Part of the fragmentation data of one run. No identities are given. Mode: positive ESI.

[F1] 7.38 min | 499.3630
(499.359 : 999),(443.317 : 6),(403.232 : 12),(174.145 : 7),(147.083 : 8),(121.101 : 7),(105.072 : 14),(95.091 : 7)

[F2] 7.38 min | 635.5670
(618.512 : 196),(617.511 : 539),(617.419 : 543),(445.394 : 165),(355.283 : 311),(338.267 : 185),(337.272 : 999),(263.241 : 150),(245.229 : 402),(149.134 : 240),(135.114 : 272),(109.100 : 161),(107.088 : 217),(67.052 : 157)

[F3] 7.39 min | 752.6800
(590.548 : 120),(575.558 : 42),(574.552 : 244),(573.544 : 255),(572.538 : 517),(560.541 : 80),(328.329 : 77),(328.316 : 48),(280.263 : 102),(263.254 : 238),(262.254 : 999),(250.253 : 127),(245.223 : 53)

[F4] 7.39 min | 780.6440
(505.349 : 42),(185.075 : 38),(184.074 : 999),(124.999 : 76),(86.098 : 35)

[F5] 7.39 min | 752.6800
(591.556 : 36),(590.546 : 79),(575.559 : 57),(574.553 : 225),(573.538 : 179),(572.541 : 426),(561.536 : 34),(560.552 : 37),(442.312 : 32),(328.323 : 35),(280.265 : 47),(263.253 : 191),(262.253 : 999),(127.041 : 31)

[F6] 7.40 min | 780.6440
(587.456 : 31),(185.072 : 58),(184.074 : 999),(86.098 : 58)

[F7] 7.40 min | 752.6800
(590.551 : 88),(575.551 : 71),(574.553 : 282),(573.542 : 186),(572.538 : 410),(560.540 : 50),(328.323 : 104),(280.260 : 97),(263.255 : 192),(262.253 : 999),(250.244 : 31)

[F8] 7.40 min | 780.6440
(776.722 : 41),(373.157 : 84),(353.282 : 70),(338.281 : 31),(285.241 : 38),(269.229 : 38),(250.130 : 32),(185.080 : 32),(184.074 : 999),(125.003 : 65),(86.097 : 40)

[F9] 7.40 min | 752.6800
(590.546 : 108),(575.563 : 99),(574.554 : 217),(573.541 : 221),(572.538 : 417),(328.319 : 60),(280.261 : 55),(263.254 : 229),(262.252 : 999),(250.252 : 71),(245.225 : 83)

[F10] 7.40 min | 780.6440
(618.519 : 59),(598.453 : 43),(448.320 : 61),(184.073 : 999),(163.150 : 31),(86.096 : 34)

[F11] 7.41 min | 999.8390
(978.769 : 729),(971.234 : 729),(794.982 : 729),(745.531 : 729),(665.445 : 675),(629.472 : 783),(446.921 : 918),(446.731 : 999),(370.318 : 756),(266.991 : 864),(215.167 : 756),(175.202 : 702),(170.110 : 756),(135.092 : 675)

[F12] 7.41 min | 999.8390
(980.713 : 555),(869.651 : 577),(669.173 : 488),(463.301 : 511),(457.970 : 466),(197.117 : 999),(91.056 : 622)

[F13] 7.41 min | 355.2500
(338.282 : 542),(304.128 : 508),(263.242 : 813),(246.217 : 677),(245.237 : 677),(245.226 : 424),(235.249 : 491),(191.139 : 491),(169.162 : 525),(151.112 : 999),(135.124 : 440),(133.098 : 339),(121.096 : 775),(99.077 : 356)

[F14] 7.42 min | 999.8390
(984.858 : 264),(979.961 : 999),(965.715 : 402),(957.817 : 180),(902.551 : 361),(850.530 : 277),(763.606 : 277),(757.299 : 194),(704.440 : 180),(703.381 : 430),(598.421 : 305),(569.433 : 222),(489.323 : 180),(308.300 : 222)

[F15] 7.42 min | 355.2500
(337.290 : 890),(281.253 : 695),(245.232 : 737),(245.217 : 692),(240.234 : 608),(181.155 : 738),(153.167 : 608),(149.132 : 651),(141.126 : 999),(137.136 : 673),(109.104 : 760),(93.070 : 673),(69.070 : 543),(67.052 : 999)

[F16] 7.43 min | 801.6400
(801.637 : 59),(799.552 : 46),(547.395 : 88),(523.308 : 66),(522.311 : 142),(521.310 : 999),(501.337 : 210),(491.367 : 56),(430.088 : 54),(186.073 : 64),(184.071 : 154),(155.110 : 90)

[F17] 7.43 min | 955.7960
(925.635 : 156),(832.558 : 291),(730.470 : 999),(599.497 : 170),(337.280 : 206),(181.119 : 177),(163.047 : 170)

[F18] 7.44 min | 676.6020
(674.513 : 832),(661.440 : 457),(659.531 : 533),(634.524 : 999),(549.313 : 961),(523.439 : 375),(508.471 : 384),(508.398 : 320),(439.192 : 329),(427.377 : 421),(337.277 : 923),(280.277 : 450),(133.095 : 357),(57.063 : 366)

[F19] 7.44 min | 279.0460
(263.233 : 698),(251.087 : 258),(209.151 : 142),(202.050 : 379),(201.050 : 999),(201.029 : 425),(173.131 : 142),(161.212 : 142),(150.140 : 197),(147.121 : 189),(135.114 : 312),(123.117 : 285),(98.101 : 175),(95.084 : 197)

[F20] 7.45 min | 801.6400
(522.299 : 83),(521.309 : 999),(493.403 : 85),(491.367 : 61),(337.279 : 89),(283.267 : 70),(277.215 : 61),(243.214 : 70),(186.088 : 64),(185.078 : 106),(184.083 : 61),(184.071 : 80),(145.100 : 63),(125.076 : 101)

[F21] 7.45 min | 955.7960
(936.544 : 194),(687.472 : 163),(617.523 : 197),(617.495 : 507),(616.493 : 143),(613.486 : 143),(611.470 : 153),(599.506 : 234),(564.444 : 173),(461.355 : 234),(405.301 : 204),(337.267 : 999),(291.198 : 194),(184.068 : 296)

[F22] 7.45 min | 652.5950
(618.511 : 127),(617.513 : 545),(600.523 : 87),(600.497 : 160),(599.501 : 505),(491.364 : 62),(475.382 : 198),(355.278 : 252),(339.281 : 104),(338.279 : 247),(337.274 : 999),(245.230 : 126),(135.116 : 62),(81.070 : 61)

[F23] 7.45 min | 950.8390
(891.480 : 697),(838.516 : 454),(692.483 : 697),(654.468 : 999),(638.026 : 999),(540.394 : 636),(522.596 : 485),(472.569 : 394),(246.236 : 424),(171.154 : 575)

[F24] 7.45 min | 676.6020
(658.538 : 401),(634.521 : 423),(605.381 : 999),(599.497 : 344),(549.330 : 346),(475.392 : 325),(337.275 : 598),(322.281 : 423),(322.268 : 730),(304.276 : 541),(280.268 : 600),(189.162 : 579),(155.107 : 344),(121.108 : 420)

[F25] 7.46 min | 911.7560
(909.718 : 812),(808.571 : 999),(633.501 : 687),(631.436 : 874),(627.528 : 593),(614.473 : 656),(583.332 : 687),(572.418 : 812),(503.375 : 937),(295.220 : 874),(262.259 : 937),(237.102 : 999),(181.167 : 781),(79.051 : 562)

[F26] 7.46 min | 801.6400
(743.500 : 51),(523.316 : 63),(522.308 : 241),(521.445 : 61),(521.310 : 999),(499.319 : 106),(491.390 : 90),(489.356 : 84),(371.272 : 51),(331.190 : 66),(307.256 : 117),(184.069 : 98),(178.059 : 53),(105.068 : 66)

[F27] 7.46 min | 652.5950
(618.516 : 257),(617.508 : 567),(600.495 : 84),(599.502 : 613),(492.372 : 94),(491.370 : 213),(475.377 : 109),(355.280 : 243),(339.280 : 97),(338.277 : 366),(337.273 : 999),(263.241 : 148),(229.141 : 115),(81.071 : 144)

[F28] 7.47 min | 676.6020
(661.438 : 698),(658.519 : 335),(635.573 : 322),(634.535 : 383),(617.503 : 623),(605.389 : 999),(487.387 : 280),(340.294 : 575),(337.272 : 691),(322.272 : 793),(280.259 : 506),(263.235 : 623),(245.230 : 631),(67.060 : 301)

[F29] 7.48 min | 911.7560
(612.455 : 448),(574.555 : 755),(555.352 : 425),(484.371 : 425),(455.299 : 519),(391.269 : 684),(295.225 : 496),(277.220 : 425),(263.244 : 535),(263.230 : 999),(245.224 : 850),(180.150 : 401),(109.103 : 566),(67.059 : 566)

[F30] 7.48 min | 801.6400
(685.502 : 135),(621.479 : 151),(522.310 : 999),(521.311 : 971),(521.284 : 547),(491.369 : 111),(470.275 : 80),(319.254 : 142),(293.199 : 99),(275.204 : 74),(184.076 : 160),(175.141 : 99),(161.098 : 206),(155.072 : 80)

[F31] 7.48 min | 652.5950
(635.518 : 78),(619.511 : 75),(618.516 : 171),(617.522 : 175),(617.495 : 152),(600.505 : 200),(599.498 : 444),(491.375 : 197),(355.287 : 201),(338.281 : 252),(337.272 : 999),(263.236 : 156),(245.229 : 108),(119.085 : 153)

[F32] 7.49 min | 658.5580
(658.509 : 644),(657.507 : 999),(657.441 : 6)

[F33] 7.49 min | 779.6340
(630.344 : 57),(599.569 : 48),(598.560 : 95),(356.144 : 59),(337.272 : 48),(262.243 : 111),(184.074 : 999),(124.998 : 60)

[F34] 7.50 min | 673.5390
(658.524 : 872),(634.544 : 549),(600.506 : 602),(533.405 : 632),(498.552 : 602),(417.274 : 508),(375.443 : 555),(375.259 : 999),(335.216 : 587),(320.220 : 745),(319.277 : 365),(263.235 : 666),(245.219 : 571),(175.157 : 841)

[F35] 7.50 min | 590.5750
(573.539 : 79),(572.536 : 366),(280.262 : 111),(277.211 : 63),(263.255 : 282),(262.255 : 999),(262.239 : 161),(250.258 : 132),(250.242 : 76),(245.222 : 73),(159.117 : 108),(145.109 : 63),(122.099 : 78),(79.059 : 113)

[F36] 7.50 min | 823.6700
(725.501 : 837),(723.745 : 594),(666.802 : 513),(663.449 : 621),(599.518 : 702),(575.509 : 702),(543.448 : 567),(491.377 : 999),(410.398 : 648),(380.349 : 702),(265.068 : 594),(236.094 : 540),(175.112 : 486),(173.125 : 729)

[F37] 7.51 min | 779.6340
(618.542 : 54),(600.582 : 57),(599.559 : 85),(598.556 : 56),(542.935 : 35),(539.268 : 63),(483.368 : 36),(283.261 : 36),(262.265 : 38),(262.248 : 42),(245.220 : 77),(197.017 : 51),(184.075 : 999),(125.003 : 95)

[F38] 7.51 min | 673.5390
(634.532 : 530),(615.483 : 444),(613.489 : 984),(396.316 : 432),(391.257 : 851),(378.265 : 469),(337.276 : 827),(322.274 : 444),(319.225 : 999),(280.263 : 432),(263.234 : 456),(245.236 : 506),(147.117 : 418),(142.164 : 432)

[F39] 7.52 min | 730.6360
(714.563 : 219),(713.533 : 290),(667.478 : 133),(612.424 : 145),(544.372 : 145),(340.166 : 137),(263.239 : 141),(195.130 : 374),(177.118 : 197),(136.104 : 165),(133.088 : 811),(89.060 : 999),(85.103 : 217),(83.088 : 136)

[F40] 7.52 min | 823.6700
(806.672 : 263),(713.607 : 434),(669.502 : 434),(667.365 : 302),(613.481 : 999),(532.397 : 250),(531.407 : 302),(510.129 : 315),(493.378 : 657),(297.359 : 329),(293.125 : 302),(280.018 : 263),(245.234 : 250),(179.147 : 447)

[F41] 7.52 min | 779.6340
(779.626 : 65),(740.137 : 56),(724.640 : 53),(600.578 : 98),(599.505 : 95),(598.543 : 152),(355.288 : 99),(337.270 : 79),(263.239 : 115),(262.255 : 150),(184.074 : 999),(148.125 : 51),(86.096 : 89),(63.004 : 49)

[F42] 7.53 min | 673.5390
(658.555 : 252),(658.521 : 999),(634.537 : 510),(426.250 : 321),(417.267 : 244),(365.232 : 440),(339.157 : 210),(338.277 : 210),(337.274 : 656),(335.218 : 258),(322.272 : 426),(319.225 : 216),(263.233 : 463),(184.069 : 196)

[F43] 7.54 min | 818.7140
(817.035 : 553),(761.484 : 858),(637.487 : 525),(523.365 : 678),(493.384 : 464),(484.223 : 517),(355.294 : 410),(338.168 : 464),(337.282 : 999),(311.086 : 428),(281.117 : 624),(124.998 : 464),(95.083 : 606),(90.062 : 553)

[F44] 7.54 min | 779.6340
(761.621 : 81),(616.554 : 100),(600.567 : 66),(598.554 : 107),(541.355 : 100),(524.340 : 63),(440.230 : 110),(263.264 : 102),(216.039 : 121),(203.179 : 82),(185.073 : 60),(184.074 : 999),(125.002 : 53),(71.088 : 86)

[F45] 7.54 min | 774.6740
(627.461 : 373),(616.506 : 522),(553.422 : 567),(513.309 : 984),(497.306 : 373),(492.328 : 462),(455.388 : 820),(420.409 : 447),(355.080 : 358),(315.310 : 388),(313.282 : 477),(207.122 : 492),(133.084 : 999),(109.103 : 368)

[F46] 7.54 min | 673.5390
(663.580 : 905),(599.494 : 375),(515.515 : 421),(489.441 : 348),(467.383 : 777),(417.265 : 311),(414.314 : 329),(337.274 : 311),(322.272 : 832),(280.259 : 860),(265.251 : 860),(263.236 : 477),(263.224 : 999),(175.151 : 311)

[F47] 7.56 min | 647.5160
(616.505 : 756),(615.487 : 956),(337.272 : 999),(335.214 : 828),(177.057 : 707)

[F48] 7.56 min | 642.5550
(642.557 : 999),(627.487 : 832),(625.498 : 846),(623.502 : 307),(588.315 : 346),(534.362 : 346),(415.255 : 448),(363.197 : 307),(245.243 : 256),(245.099 : 295),(231.214 : 471),(151.144 : 628),(89.065 : 385),(89.057 : 635)

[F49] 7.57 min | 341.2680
(315.152 : 348),(301.074 : 999),(299.320 : 486),(299.300 : 526),(215.212 : 372),(191.067 : 418),(158.153 : 651),(155.002 : 395),(150.140 : 720),(140.989 : 368),(136.125 : 627),(95.086 : 488),(81.079 : 395),(71.089 : 339)

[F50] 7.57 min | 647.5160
(645.483 : 635),(629.477 : 596),(615.488 : 999),(591.472 : 516),(555.510 : 951),(477.484 : 596),(337.275 : 548),(337.242 : 403),(293.203 : 467),(243.205 : 550),(206.118 : 645),(153.131 : 516),(133.097 : 645),(97.098 : 967)

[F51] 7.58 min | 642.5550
(599.450 : 673),(553.478 : 859),(423.155 : 557),(314.284 : 836),(263.234 : 883),(261.225 : 673),(249.127 : 697),(234.921 : 813),(234.226 : 999),(234.139 : 511),(209.188 : 697),(185.060 : 650),(175.107 : 511),(151.115 : 697)

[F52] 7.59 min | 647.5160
(561.325 : 715),(394.277 : 374),(391.237 : 579),(337.287 : 779),(337.269 : 999),(335.247 : 374),(287.226 : 431),(265.219 : 397),(227.137 : 567),(220.138 : 567),(199.147 : 590),(177.064 : 408),(159.113 : 431),(67.055 : 533)

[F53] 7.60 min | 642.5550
(624.558 : 547),(603.343 : 500),(549.423 : 547),(536.967 : 714),(513.354 : 547),(408.318 : 619),(399.319 : 785),(389.195 : 857),(386.221 : 619),(283.263 : 999),(281.109 : 737),(177.047 : 547),(159.118 : 666),(81.069 : 666)

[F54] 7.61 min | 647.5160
(615.517 : 373),(585.443 : 272),(522.585 : 999),(518.393 : 330),(399.822 : 272),(392.250 : 301),(337.281 : 665),(335.261 : 301),(313.278 : 272),(311.205 : 310),(275.192 : 359),(264.238 : 359),(263.235 : 310),(243.221 : 407)

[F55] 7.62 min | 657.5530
(655.483 : 569),(377.263 : 546),(322.248 : 427),(321.239 : 999)

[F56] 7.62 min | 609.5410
(592.506 : 185),(591.497 : 625),(525.351 : 144),(354.273 : 301),(353.267 : 276),(314.274 : 359),(313.273 : 999),(280.235 : 328),(279.231 : 316),(262.228 : 125),(261.219 : 183),(181.157 : 132),(95.084 : 134),(81.074 : 144)

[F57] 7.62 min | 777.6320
(613.470 : 76),(522.313 : 299),(521.320 : 200),(521.291 : 295),(503.379 : 121),(502.159 : 74),(497.304 : 179),(262.250 : 90),(184.075 : 999),(145.024 : 100),(135.117 : 127),(109.094 : 76),(86.100 : 316),(83.083 : 88)

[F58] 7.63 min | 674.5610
(661.392 : 705),(613.473 : 852),(508.409 : 588),(417.268 : 911),(355.282 : 676),(338.263 : 764),(335.218 : 999),(329.163 : 999),(322.233 : 970),(316.168 : 588),(287.230 : 617),(227.142 : 705),(184.078 : 735),(102.126 : 823)

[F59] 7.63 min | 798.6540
(783.614 : 64),(781.587 : 59),(781.548 : 138),(780.540 : 105),(575.489 : 61),(523.338 : 39),(185.073 : 72),(184.075 : 999),(125.003 : 45),(86.099 : 49)

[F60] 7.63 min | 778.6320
(618.538 : 51),(523.311 : 46),(522.348 : 33),(522.319 : 69),(522.299 : 149),(521.310 : 625),(498.296 : 36),(497.307 : 272),(262.248 : 47),(185.078 : 40),(184.073 : 999),(104.110 : 73),(86.100 : 63),(86.092 : 34)

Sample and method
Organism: Lecanicillium psalliotae
Acquired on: Xevo TQ MS
This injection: strain: H35; medium: white rice
Dataset: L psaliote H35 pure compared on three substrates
